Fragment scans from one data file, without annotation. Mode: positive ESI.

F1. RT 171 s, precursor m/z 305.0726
(245.0699;100)  (167.0037;73)

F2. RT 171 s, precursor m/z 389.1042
(311.0909;26)  (309.0949;24)  (291.0850;32)  (79.0219;100)

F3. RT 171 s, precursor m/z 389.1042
(291.0831;26)  (79.0217;100)

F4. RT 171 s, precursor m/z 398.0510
(320.0945;7)  (320.0371;100)  (260.0465;8)  (214.0286;7)  (185.9640;6)  (137.0597;15)  (129.9711;6)  (92.0290;7)  (55.9350;6)

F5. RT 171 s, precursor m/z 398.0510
(338.0467;8)  (320.0935;12)  (320.0374;100)  (261.0227;8)  (260.0457;11)  (151.9767;9)  (137.0599;24)  (55.9350;9)

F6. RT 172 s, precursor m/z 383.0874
(323.0840;25)  (305.0732;71)  (263.0806;92)  (245.0699;100)  (227.0592;35)

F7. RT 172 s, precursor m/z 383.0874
(323.0822;23)  (305.0735;67)  (263.0800;94)  (245.0699;100)  (227.0586;34)  (177.0545;12)

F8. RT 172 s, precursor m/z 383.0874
(305.0731;71)  (263.0807;89)  (245.0696;100)

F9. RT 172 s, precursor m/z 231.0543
(231.0543;97)  (192.0473;100)

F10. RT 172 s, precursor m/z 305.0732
(305.0732;100)  (231.0543;32)  (192.0473;33)

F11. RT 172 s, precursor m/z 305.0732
(305.0741;18)  (263.0807;65)  (245.0699;100)  (227.0592;36)  (79.0217;19)

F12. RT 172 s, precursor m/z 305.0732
(263.0808;64)  (245.0696;100)  (79.0217;66)

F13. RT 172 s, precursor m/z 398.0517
(398.0517;72)  (396.0573;5)  (385.0829;8)  (384.0909;15)  (383.0874;100)  (369.0980;8)  (364.0724;4)  (362.0721;12)  (349.1002;4)  (347.1033;4)  (346.0999;35)  (323.0831;8)  (323.0445;7)  (322.0458;48)  (321.0456;55)  (320.0357;11)  (309.1105;19)  (307.0689;3)  (306.0770;5)  (305.0732;49)  (231.0543;15)  (192.0473;16)

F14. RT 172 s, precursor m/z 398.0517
(320.0373;100)  (92.0303;59)

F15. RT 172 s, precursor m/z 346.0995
(346.0995;80)  (323.0832;11)  (323.0442;6)  (322.0487;12)  (321.0450;100)  (320.0359;20)  (309.1120;12)  (307.0688;6)  (306.0761;14)  (305.0726;88)  (231.0540;25)  (192.0471;30)

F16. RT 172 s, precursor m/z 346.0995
(323.0821;15)  (305.0731;41)  (263.0800;70)  (245.0692;100)  (227.0578;32)

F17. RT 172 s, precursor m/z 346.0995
(323.0830;21)  (305.0717;39)  (263.0800;83)  (245.0692;100)  (227.0584;31)  (92.0269;13)

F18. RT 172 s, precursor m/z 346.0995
(305.0726;55)  (263.0791;71)  (245.0699;100)  (227.0602;30)

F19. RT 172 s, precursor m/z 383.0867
(323.0835;27)  (305.0734;58)  (263.0804;88)  (245.0699;100)  (227.0592;33)

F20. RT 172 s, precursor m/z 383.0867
(323.0825;33)  (305.0726;65)  (263.0802;80)  (245.0692;100)  (227.0592;29)

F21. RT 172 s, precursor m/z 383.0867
(323.0825;32)  (305.0724;65)  (263.0800;70)  (245.0689;100)  (227.0587;43)

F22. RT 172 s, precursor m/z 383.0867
(245.0694;100)  (92.0278;88)

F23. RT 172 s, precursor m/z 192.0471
(168.9614;85)  (153.9380;8)  (150.9509;88)  (138.9510;17)  (135.9276;7)  (120.9403;14)  (114.0910;28)  (92.0284;9)  (79.0216;69)  (72.9377;8)  (61.0113;100)

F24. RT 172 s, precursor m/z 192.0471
(168.9619;91)  (150.9515;98)  (138.9516;14)  (120.9406;14)  (114.0916;35)  (79.0219;90)  (72.9379;9)  (63.9985;8)  (61.0115;100)

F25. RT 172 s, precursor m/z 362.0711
(362.0711;23)  (349.0988;6)  (347.1023;10)  (346.0995;80)  (323.0832;11)  (323.0442;6)  (322.0487;12)  (321.0450;100)  (320.0359;20)  (309.1120;12)  (307.0688;6)  (306.0761;14)  (305.0726;88)  (231.0540;25)  (192.0471;30)

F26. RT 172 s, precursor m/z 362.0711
(321.0449;100)  (261.0413;69)

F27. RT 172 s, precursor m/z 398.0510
(320.0371;100)  (55.9350;9)

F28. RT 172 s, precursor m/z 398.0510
(320.0374;100)  (177.0546;66)  (92.0287;31)

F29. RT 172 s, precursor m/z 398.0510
(320.0366;15)  (177.0544;100)

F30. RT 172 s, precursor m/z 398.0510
(320.0364;100)
